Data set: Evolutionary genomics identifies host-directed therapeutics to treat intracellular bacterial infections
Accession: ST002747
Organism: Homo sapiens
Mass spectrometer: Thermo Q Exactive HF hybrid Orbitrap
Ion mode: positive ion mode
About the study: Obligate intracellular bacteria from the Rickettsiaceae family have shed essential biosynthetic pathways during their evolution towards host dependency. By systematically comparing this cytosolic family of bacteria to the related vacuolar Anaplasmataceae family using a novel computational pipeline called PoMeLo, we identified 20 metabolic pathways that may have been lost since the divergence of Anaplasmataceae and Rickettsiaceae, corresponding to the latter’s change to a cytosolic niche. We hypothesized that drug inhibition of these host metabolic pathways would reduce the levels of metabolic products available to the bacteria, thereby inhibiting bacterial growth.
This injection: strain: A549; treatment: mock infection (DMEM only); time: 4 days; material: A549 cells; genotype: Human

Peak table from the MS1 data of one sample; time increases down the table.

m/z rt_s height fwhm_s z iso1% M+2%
503.2734 547 1.6e6 3 2 33 -
156.0418 547 2.3e6 3 - - -
217.0892 547 1.1e6 2 - - -
104.1070 547 8.6e5 3 - - -
248.0530 547 6.0e5 3 - - -
80.9740 547 3.5e5 3 - - -
279.1679 547 2.4e6 2 - - -
183.3736 547 1.3e6 2 - - -
184.7767 547 1.3e6 2 - - -
231.0265 547 1.0e6 4 - - -
304.0321 547 6.7e5 2 - - -
282.0501 547 5.4e5 2 - - -
465.1160 547 4.6e5 2 - - -
309.1274 547 4.5e5 2 - - -
116.0107 548 1.9e6 6 - - -
294.1810 548 1.2e6 3 - - -
428.0364 548 1.0e6 21 - - -
311.9642 548 7.5e5 3 - - -
269.1607 548 4.1e5 2 - - -
205.0817 549 1.0e6 4 - - -
392.9146 549 1.0e6 3 - - -
294.9377 549 9.4e5 4 - - -
177.0872 549 7.7e5 2 - - -
214.1002 549 6.0e5 7 - - -
313.6845 549 5.9e5 3 - - -
345.2243 549 5.3e5 2 - - -
140.0107 549 1.3e6 7 - - -
409.9409 549 5.3e5 6 - - -
88.0393 549 2.3e6 2 - - -
288.2279 549 6.3e5 2 - - -
252.1075 549 5.9e5 2 - - -
692.1297 549 4.5e5 2 - - -
116.0342 550 1.2e6 3 - - -
74.0237 550 6.4e5 3 - - -
204.1474 550 3.4e5 2 - - -
199.1315 550 7.1e5 2 - - -
406.2318 550 5.5e5 3 2 48 -
454.1817 550 4.7e5 3 - - -
119.0684 550 4.2e5 3 - - -
317.2180 550 3.7e5 4 - - -
77.0390 550 3.4e5 2 - - -
187.0711 550 3.1e5 3 - - -
691.6278 550 2.8e5 2 - - -
214.0738 551 2.8e5 10 - - -
375.2234 551 6.9e5 3 1 21 -
186.1236 551 4.8e5 3 - - -
90.0913 551 4.2e5 7 - - -
360.1396 551 2.6e5 3 - - -
207.0975 552 1.7e6 3 1 9 -
214.6468 552 4.0e5 3 - - -
347.2286 552 3.6e5 3 - - -
227.6548 552 2.4e5 4 - - -
187.0001 552 4.9e5 13 - - -
77.0389 552 3.3e5 2 - - -
323.1999 552 1.1e6 3 2 28 -
248.1239 552 6.1e5 2 - - -
306.1591 552 3.5e5 3 - - -
374.2393 552 2.6e5 2 - - -
277.1028 553 9.7e5 3 1 18 -
474.2919 553 7.5e5 2 1 27 -
137.0458 553 3.0e5 4 - - -
233.6546 553 2.8e5 3 - - -
234.1083 553 2.7e5 2 - - -
163.0713 553 1.6e6 3 - - -
349.0541 553 1.1e6 4 1 13 -
274.1871 553 6.8e5 3 - - -
77.0390 554 4.2e5 3 - - -
204.0977 554 5.3e5 2 - - -
158.6207 554 2.7e5 2 - - -
316.8504 554 2.4e5 3 - - -
100.0757 555 2.1e6 2 - - -
191.0661 555 9.0e5 3 - - -
328.6954 555 8.6e5 3 2 38 -
214.1004 555 6.1e5 13 - - -
319.1399 555 5.9e5 3 1 25 -
263.0524 555 3.9e5 3 - - -
472.0291 555 1.4e6 3 2 43 -
211.0382 555 8.4e5 3 - - -
276.1188 555 7.1e5 5 - - -
343.2030 555 7.1e5 3 2 46 -
190.0821 555 4.9e5 2 - - -
250.1527 555 2.9e5 4 - - -
255.1450 555 1.3e6 3 1 11 -
472.2794 555 1.1e6 4 2 30 -
175.1440 555 7.4e5 3 - - -
146.9802 555 3.3e5 20 - - -
189.1346 555 3.1e5 3 - - -
629.0358 555 3.1e5 3 3 114 -
172.1205 556 7.4e5 4 2 17 -
343.2338 556 5.4e5 5 - - -
553.2818 556 3.7e5 3 2 42 -
331.2085 556 3.2e5 3 - - -
214.0799 556 8.4e5 14 - - -
569.3290 556 5.8e5 3 1 26 -
278.1532 556 3.3e5 3 - - -
351.2005 556 2.6e5 2 - - -
450.2630 556 2.4e5 3 - - -
338.1820 557 1.4e6 3 - - -
323.1445 557 2.3e5 3 - - -
235.0923 557 1.4e6 3 1 10 -
130.0862 557 4.3e5 3 - - -
90.0913 557 3.0e5 12 - - -
214.0701 557 2.5e5 11 - - -
214.1050 557 3.3e5 9 - - -
97.0284 558 1.2e6 4 - - -
123.5942 558 5.6e5 3 - - -
324.7005 558 5.6e5 3 2 32 -
213.0158 558 4.3e5 4 - - -
317.2181 558 3.1e5 3 - - -
227.1138 558 3.0e5 3 - - -
262.1032 558 1.0e6 3 1 7 -
114.0913 558 7.9e5 15 - - -
144.9821 558 7.3e5 23 - - -
535.2746 558 4.9e5 4 3 63 -
248.0530 558 4.5e5 3 - - -
307.7084 558 3.0e5 3 2 42 -
185.1158 559 8.7e5 6 2 15 -
163.0713 559 7.5e5 2 - - -
204.0978 559 6.8e5 2 - - -
234.1083 559 6.6e5 4 - - -
288.1758 559 3.7e5 3 2 36 -
772.9278 559 3.0e5 8 - - -
253.1294 559 2.7e5 4 - - -
676.3841 559 2.5e5 4 - - -
157.1350 560 5.9e5 3 - - -
534.9404 560 5.1e5 4 - - -
760.6803 560 5.0e5 4 - - -
142.9480 560 2.7e5 6 - - -
869.0624 560 2.5e5 4 - - -
731.6307 560 2.5e5 3 - - -
238.0920 560 1.1e6 3 1 12 -
760.5559 560 7.4e5 3 - - -
760.4306 560 5.5e5 5 2 73 -
676.2731 560 4.2e5 3 - - -
303.2025 560 4.1e5 3 - - -
760.3049 560 3.4e5 3 - - -
784.9244 560 2.7e5 3 - - -
106.0499 560 2.4e5 3 - - -
760.8061 560 7.3e5 2 - - -
676.0504 560 3.6e5 3 - - -
688.8878 560 3.4e5 3 2 88 -
681.3413 560 2.7e5 3 3 67 -
356.1924 560 2.5e5 3 - - -
335.0637 560 2.4e5 10 - - -
89.1073 561 1.8e6 1 1 9 -
233.0589 561 1.6e6 4 1 10 5
263.0873 561 1.3e6 3 1 14 -
310.1757 561 5.7e5 3 1 23 -
275.1348 561 5.2e5 3 - - -
301.1521 561 4.4e5 3 - - -
215.0483 561 4.1e5 3 - - -
77.0390 561 3.7e5 3 - - -
772.8023 561 3.0e5 6 - - -
676.6818 561 2.7e5 4 3 102 -
255.0643 561 7.0e5 3 - - -
467.7643 561 6.7e5 3 2 36 -
213.6391 561 6.3e5 3 2 28 -
389.2140 561 4.9e5 3 - - -
292.1025 561 4.9e5 8 - - -
869.2047 561 2.7e5 5 - - -
863.7376 561 2.5e5 3 3 125 -
207.6391 562 5.1e5 3 2 19 -
219.6390 562 2.9e5 4 - - -
309.1291 562 1.8e6 2 1 11 -
447.2421 562 9.3e5 3 2 43 -
546.2027 562 6.2e5 3 1 21 -
356.1654 562 4.4e5 3 2 32 -
606.3717 562 3.4e5 3 2 50 -
171.1128 562 3.3e5 3 - - -
74.0964 563 1.0e6 16 - - -
221.0767 563 7.0e5 2 - - -
138.0549 563 4.3e5 5 - - -
435.2081 563 4.2e5 2 - - -
276.1188 563 4.1e5 4 - - -
403.2297 563 2.4e5 3 - - -
172.1080 563 4.1e5 3 - - -
417.2705 563 2.8e6 3 1 21 3
161.1284 563 1.1e6 3 - - -
227.1136 563 9.6e5 2 - - -
209.1390 563 9.3e5 3 2 21 -
189.1345 563 6.8e5 2 - - -
102.1277 563 5.4e5 67 - - -
578.2664 563 4.3e5 2 - - -
543.2598 563 3.9e5 3 3 73 -
405.7139 563 3.1e5 2 2 41 -
635.8425 563 2.7e5 3 - - -
868.9180 563 2.4e5 5 - - -
331.0358 564 1.9e6 8 1 11 -
235.0923 564 1.7e6 3 1 8 -
137.0911 564 6.4e5 2 - - -
175.1189 564 5.9e5 2 - - -
217.0818 564 4.9e5 2 - - -
460.6134 564 4.4e5 4 3 56 -
844.7854 564 3.9e5 3 3 139 -
144.0655 564 2.6e5 8 - - -
93.0738 564 1.4e6 2 - - -
380.1118 564 7.0e5 15 - - -
260.1716 564 6.2e5 3 - - -
361.2078 564 5.1e5 2 - - -
715.9268 564 3.9e5 3 2 95 -
